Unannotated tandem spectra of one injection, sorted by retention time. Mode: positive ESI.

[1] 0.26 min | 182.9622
#Ion m/z,abundance
162.9937,1000
134.9987,864
153.0093,548
172.9778,178
116.9881,114
144.9830,97
105.0032,35
98.9773,22

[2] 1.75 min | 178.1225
#Ion m/z,abundance
178.1205,1000
119.0492,618
58.0656,175
91.0543,118
160.0744,70

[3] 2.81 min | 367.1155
#Ion m/z,abundance
367.1161,1000
123.0440,147
137.0454,119
86.0965,67
103.0543,60
90.0864,58
51.0077,44

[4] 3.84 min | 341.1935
#Ion m/z,abundance
341.1921,1000
323.0923,127
107.0492,104
107.0857,98
95.0851,96
327.9420,81
189.1248,79
121.0281,77
83.0253,70
83.0858,69
253.0123,68
137.0595,66
62.9302,63
66.9269,62
73.9851,58
65.9206,58

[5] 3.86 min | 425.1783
#Ion m/z,abundance
425.1772,1000
173.1319,202
107.0491,189
119.0856,118
123.0441,112
273.0379,102
149.0597,88
84.0808,86
159.1170,82
133.0651,76
121.1003,73
135.1163,72
109.1016,71
95.0496,71
95.0856,66
147.1155,65
271.0607,60

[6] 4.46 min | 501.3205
#Ion m/z,abundance
501.3143,1000
205.1585,565
107.0853,479
173.1319,400
187.1476,355
159.1161,355
121.1011,352
185.1329,292
119.0852,281
199.1486,280
135.0806,272
133.1012,269
135.1167,263
175.1478,256
81.0699,249
161.1327,221
483.3087,214
109.1012,213
482.2243,197
109.0651,194
93.0694,188
437.3061,185
141.0455,184
116.1431,178
70.0652,171
121.0642,152

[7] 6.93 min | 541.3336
#Ion m/z,abundance
541.3322,1000
477.3351,194
95.0855,134
109.1010,111
147.1165,105
367.0406,74
438.5166,71
81.0704,71
288.7682,65
117.9894,62

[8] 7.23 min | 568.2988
#Ion m/z,abundance
568.3002,1000
95.0855,179
81.0700,138
93.0694,109
67.0544,91
135.1161,89
69.0704,81
107.0854,80
133.1010,68
508.2710,66
83.0855,64
508.1223,60
290.1390,58
151.1472,54
121.1006,53
109.1016,53
143.8459,47

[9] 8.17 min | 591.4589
#Ion m/z,abundance
591.4594,1000
321.2390,146
293.2089,130
95.0855,96
81.0699,81
214.2657,62
93.9071,52

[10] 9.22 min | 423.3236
#Ion m/z,abundance
423.3199,1000
109.1011,220
107.0856,151
121.1008,115
95.0853,108
123.1170,101
159.1177,99
81.0702,95
161.1323,87
187.1480,81
149.1321,74
119.0852,74
100.9058,73
135.1170,71
315.1865,65
316.2191,65
323.9537,63
334.2521,60
133.1016,59
69.0894,57
109.9002,56

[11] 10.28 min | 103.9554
#Ion m/z,abundance
62.9295,1000
59.0174,28
53.9880,26

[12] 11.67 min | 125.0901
#Ion m/z,abundance
125.0903,1000
84.0639,79
62.0157,50

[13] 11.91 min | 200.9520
#Ion m/z,abundance
64.9777,1000
177.9563,127
155.9746,109
137.9639,40
123.0667,40
71.0620,31

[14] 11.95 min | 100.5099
#Ion m/z,abundance
59.9306,1000
57.9352,331
89.0019,330
72.9373,201
98.0072,157
75.9455,148
58.9431,132
93.9558,100
90.9476,99
59.0608,75
98.9613,26

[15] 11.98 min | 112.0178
#Ion m/z,abundance
70.9420,1000
89.0019,853
88.9523,502
98.0071,417
106.9628,100
88.0043,95
71.9404,65
97.0094,46
79.9966,29

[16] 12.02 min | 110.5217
#Ion m/z,abundance
87.0040,1000
77.9988,166
88.0041,148
96.0092,65
97.0094,58
72.9373,55
90.9476,34

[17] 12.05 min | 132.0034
#Ion m/z,abundance
72.9373,1000
113.9636,629
122.0191,561
90.9476,547
88.0042,362
90.9032,313
99.0031,297
97.0093,245
62.9294,234
121.9660,215
89.0019,146
108.9582,116
98.0071,96
115.9639,72
108.9137,39
73.0286,39
117.9595,24
80.9928,20

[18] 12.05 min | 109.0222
#Ion m/z,abundance
87.0040,1000
86.0064,664
67.9352,518
72.9373,105
77.9989,98
77.0012,82
96.0092,79
90.9476,73
95.0116,60
68.9429,38
85.9455,27
70.9420,21
88.9522,20

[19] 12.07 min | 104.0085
#Ion m/z,abundance
97.0076,1000
62.9294,400
78.9972,176
60.9869,85
99.0032,72

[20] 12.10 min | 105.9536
#Ion m/z,abundance
64.9276,1000
97.0076,632
78.9972,155
60.9868,50
99.0034,47
64.9551,27

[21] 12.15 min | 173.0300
#Ion m/z,abundance
150.0140,1000
122.0191,635
149.9404,229
132.0034,149
99.0032,116
90.9032,113
131.9295,64
131.9743,61
149.9847,51
167.9511,33

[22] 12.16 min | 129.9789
#Ion m/z,abundance
87.0041,1000
113.9636,233
96.0093,110
77.9989,107
88.9525,106
97.0075,84
70.9421,52
86.0064,47
111.9683,45
129.9786,29
120.0238,22

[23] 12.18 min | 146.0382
#Ion m/z,abundance
122.0191,1000
123.0226,767
123.9642,677
124.0147,363
121.9661,276
118.9673,188
122.9694,144
97.0075,139
64.9274,97
62.9293,93
105.9536,65
102.9893,59
142.0251,56
122.9622,49
55.9348,42
72.9369,33
79.0012,33

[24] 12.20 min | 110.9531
#Ion m/z,abundance
88.0042,1000
87.0040,562
97.0094,519
69.9337,167
70.9420,146
51.9404,104
88.9523,83
67.9351,81
96.0093,57
77.9988,56
69.9431,44
72.9373,40
106.0146,39
99.0133,32
90.9476,23

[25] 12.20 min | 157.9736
#Ion m/z,abundance
125.0025,1000
106.9919,466
97.0076,324
78.9971,88
129.9786,79
115.9642,69
74.9375,66
111.9684,59
116.9679,48
117.9591,44
134.9714,36
116.9605,36
133.9747,36
147.9623,30
138.8697,30

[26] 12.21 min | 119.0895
#Ion m/z,abundance
119.0897,1000
59.9307,241
97.0077,81
77.9334,63
96.9412,62
78.9306,45
60.0767,42
76.9332,37
90.9476,34
72.9373,33
59.0689,33
59.0735,28
95.9437,26
94.9433,23
58.0657,21
61.9281,18

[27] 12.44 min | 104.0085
#Ion m/z,abundance
97.0075,1000
78.9971,149
60.9868,74
99.0031,74
62.9294,66
58.0655,59

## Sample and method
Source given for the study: environmental samples
Mass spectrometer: Q Exactive
Study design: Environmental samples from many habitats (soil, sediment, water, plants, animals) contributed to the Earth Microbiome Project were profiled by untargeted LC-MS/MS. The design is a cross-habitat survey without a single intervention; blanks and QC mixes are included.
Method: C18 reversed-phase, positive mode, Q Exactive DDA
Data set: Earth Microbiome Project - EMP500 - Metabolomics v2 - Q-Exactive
